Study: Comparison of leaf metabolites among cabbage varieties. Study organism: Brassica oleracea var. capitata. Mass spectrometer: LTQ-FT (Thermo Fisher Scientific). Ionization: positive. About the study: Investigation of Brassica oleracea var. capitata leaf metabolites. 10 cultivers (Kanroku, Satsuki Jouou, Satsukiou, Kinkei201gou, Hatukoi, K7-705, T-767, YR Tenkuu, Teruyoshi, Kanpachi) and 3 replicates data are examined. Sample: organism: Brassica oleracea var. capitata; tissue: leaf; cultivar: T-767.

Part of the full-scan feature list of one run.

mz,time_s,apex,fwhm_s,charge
810.955,2786,9.5e3,40,-
327.271,2787,2.6e4,10,-
266.232,2787,2.6e4,19,-
609.238,2787,1.3e4,12,-
541.281,2789,3.7e4,35,-
309.997,2789,2.6e4,14,-
345.282,2789,1.8e4,16,-
377.046,2789,1.7e4,19,-
235.185,2789,1.3e4,33,-
778.538,2789,1.1e4,23,-
811.903,2789,8.4e3,16,-
741.524,2789,7.9e3,30,-
482.324,2791,1.8e4,14,-
1123.793,2793,5.3e3,14,-
308.000,2794,3.1e4,10,-
1142.657,2794,1.2e4,31,-
391.284,2794,9.6e3,39,-
1124.721,2796,3.2e4,40,-
327.271,2796,3.2e4,14,-
397.383,2796,1.7e4,50,-
376.022,2796,1.7e4,17,-
378.019,2796,1.6e4,14,-
609.238,2796,1.4e4,9,-
235.173,2796,1.1e4,23,-
726.302,2796,1.0e4,17,-
810.454,2796,9.6e3,83,-
1101.634,2798,1.1e4,16,-
308.000,2799,2.7e4,11,-
338.341,2801,1.5e4,31,-
900.531,2801,1.5e4,16,-
981.471,2801,9.0e3,17,-
1219.779,2803,1.5e4,12,-
1495.694,2805,1.7e4,130,-
1120.655,2805,9.2e3,47,-
376.014,2805,4.2e3,14,-
379.046,2807,1.1e4,28,-
519.138,2808,1.1e4,38,-
378.048,2808,9.0e3,24,-
266.232,2810,3.2e4,12,-
327.271,2810,3.1e4,26,-
